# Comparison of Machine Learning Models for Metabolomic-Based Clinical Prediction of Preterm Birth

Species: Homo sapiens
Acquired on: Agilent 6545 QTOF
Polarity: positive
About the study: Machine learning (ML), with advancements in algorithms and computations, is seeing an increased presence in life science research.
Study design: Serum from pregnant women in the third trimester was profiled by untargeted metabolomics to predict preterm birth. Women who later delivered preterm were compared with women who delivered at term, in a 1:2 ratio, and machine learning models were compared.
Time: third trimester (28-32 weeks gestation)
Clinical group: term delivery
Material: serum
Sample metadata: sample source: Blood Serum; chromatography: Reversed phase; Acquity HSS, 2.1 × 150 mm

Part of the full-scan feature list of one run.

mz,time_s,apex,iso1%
254.970,372,6.8e2,-
208.095,372,8.1e2,-
412.234,372,7.7e2,50
158.002,372,5.0e2,-
265.140,372,1.7e3,-
125.095,372,6.4e2,-
147.081,372,4.8e2,-
325.161,373,6.1e2,-
318.130,373,5.9e2,-
312.177,373,6.2e2,-
233.114,374,1.1e3,-
236.128,374,1.2e3,-
361.218,374,7.1e2,-
244.263,375,2.0e3,20
302.231,375,1.2e3,-
242.247,375,1.1e3,-
477.265,375,8.0e2,-
241.140,375,9.6e2,-
521.291,375,7.5e2,-
434.247,375,6.8e2,-
305.135,376,1.3e3,-
327.176,376,5.6e2,-
237.109,376,2.7e3,-
180.048,376,1.3e3,-
341.192,376,4.8e2,-
311.181,376,6.2e2,-
205.131,377,5.7e2,-
144.138,377,3.3e3,9
205.083,377,2.8e3,-
355.171,378,1.0e3,-
264.157,378,8.2e2,-
640.394,378,7.5e2,-
275.125,378,5.1e2,-
186.149,378,5.0e2,-
267.120,378,3.3e3,14
249.109,378,8.9e2,-
241.104,379,7.9e2,-
639.391,379,2.9e3,-
303.119,379,2.8e3,20
239.125,379,1.1e3,-
291.120,379,5.4e2,-
223.093,379,2.2e3,-
255.120,379,2.0e3,-
105.033,379,1.5e3,-
242.175,380,1.5e3,-
285.166,380,1.3e3,-
149.059,380,9.1e2,-
179.104,380,7.6e2,-
227.126,380,6.5e2,-
133.064,380,5.7e2,-
247.093,380,1.1e3,-
323.145,380,6.8e2,-
341.156,380,2.8e3,15
326.982,380,9.2e2,-
217.081,380,5.7e2,-
127.111,380,5.2e2,-
261.109,381,1.5e3,24
155.107,381,6.2e2,-
339.177,381,1.5e3,-
683.417,381,1.3e3,-
499.249,381,1.2e3,-
126.549,381,5.8e2,-
363.215,381,2.6e3,25
262.625,381,4.9e2,-
353.203,382,1.4e3,38
177.089,382,5.3e2,-
200.164,382,5.7e2,-
208.075,382,2.6e3,-
565.317,382,7.7e2,-
399.176,383,1.5e3,26
684.420,383,4.9e2,-
299.146,383,1.3e3,-
212.164,383,1.2e3,-
279.156,383,1.0e3,-
230.175,383,9.4e2,-
609.343,383,6.0e2,-
235.093,383,1.2e3,-
231.098,383,5.4e2,-
225.110,383,5.3e2,-
190.086,384,1.3e3,-
130.065,384,7.6e2,-
197.114,384,6.0e2,-
219.146,384,5.6e2,-
727.443,384,7.3e2,37
375.216,385,1.7e3,42
285.130,385,6.9e2,-
252.123,386,7.5e2,-
134.096,387,2.5e3,12
389.250,387,2.1e3,-
122.097,387,1.3e3,-
293.195,387,5.5e2,-
329.156,387,1.0e3,-
293.135,387,1.9e3,21
123.044,387,7.2e2,-
653.369,387,4.9e2,-
195.099,388,1.1e3,-
242.247,388,1.1e3,-
397.229,388,1.5e3,41
192.107,388,1.1e3,-
341.193,388,8.2e2,-
265.104,388,6.1e2,-
309.130,388,1.1e3,-
340.208,389,2.3e3,18
433.275,389,1.7e3,24
246.242,389,1.6e3,-
241.104,389,8.5e2,-
311.065,389,4.8e2,-
151.112,389,4.8e2,-
367.135,390,3.2e3,16
419.744,390,6.7e2,-
250.140,390,7.3e2,-
244.263,391,2.0e3,16
419.242,391,1.5e3,-
214.143,391,5.5e2,-
339.177,391,2.1e3,20
216.196,391,1.0e3,-
302.031,391,5.0e2,-
477.302,392,2.5e3,25
244.205,392,5.2e2,-
441.757,392,5.0e2,-
219.174,393,1.0e3,-
157.122,393,7.5e2,-
251.161,393,7.1e2,-
236.090,393,5.3e2,-
279.203,393,5.2e2,-
219.098,393,6.8e2,-
280.188,394,1.3e3,-
237.146,394,2.2e3,-
441.255,394,1.1e3,-
235.094,394,7.6e2,-
291.120,394,5.8e2,-
178.099,394,1.3e3,-
205.122,395,5.1e2,-
521.328,395,3.6e3,-
121.088,395,2.2e3,-
463.269,395,7.3e2,-
277.177,396,1.2e3,-
267.120,396,2.4e3,-
122.096,396,1.4e3,-
234.117,396,4.9e2,-
522.331,396,8.2e2,-
370.257,396,5.3e2,-
263.125,397,1.4e3,-
236.162,397,1.3e3,-
485.281,397,5.4e2,59
233.114,397,3.1e3,-
287.182,397,1.2e3,-
171.138,397,1.1e3,-
261.169,397,6.3e2,-
333.130,397,6.2e2,-
260.222,397,4.9e2,-
507.295,397,4.9e2,-
285.165,398,7.0e2,-
214.143,398,6.9e2,-
170.575,398,5.6e2,-
331.208,398,1.3e3,-
352.172,398,5.3e2,-
305.134,399,7.4e2,-
281.135,399,1.0e3,-
426.232,400,4.9e2,-
310.198,400,5.8e2,-
142.562,401,5.7e2,-
231.098,401,5.0e2,-
241.177,401,1.1e3,-
311.145,401,1.0e3,-
331.151,401,7.8e2,-
160.957,402,5.4e2,-
654.410,402,8.6e2,-
192.136,402,6.4e2,-
313.161,403,3.0e3,17
101.949,403,1.6e3,-
653.407,403,3.0e3,-
271.115,403,2.4e3,-
375.234,403,1.7e3,17
223.130,403,8.8e2,-
360.211,404,1.7e3,40
321.166,404,5.5e2,-
697.433,404,1.8e3,35
327.177,404,1.3e3,-
236.162,404,5.1e2,-
295.151,405,2.5e3,15
207.099,405,1.5e3,-
238.143,405,6.9e2,-
247.130,405,9.5e2,-
208.133,405,8.4e2,-
301.161,405,8.1e2,-
382.726,406,9.1e2,-
741.458,406,9.3e2,-
404.738,406,9.4e2,-
406.219,406,9.2e2,-
269.171,406,7.7e2,-
237.146,407,2.1e3,-
297.130,407,2.4e3,14
227.125,407,1.3e3,-
323.181,407,1.1e3,-
261.109,407,1.0e3,-
242.247,407,6.9e2,-
329.192,407,5.0e2,-
158.154,407,9.0e2,-
785.484,407,5.4e2,-
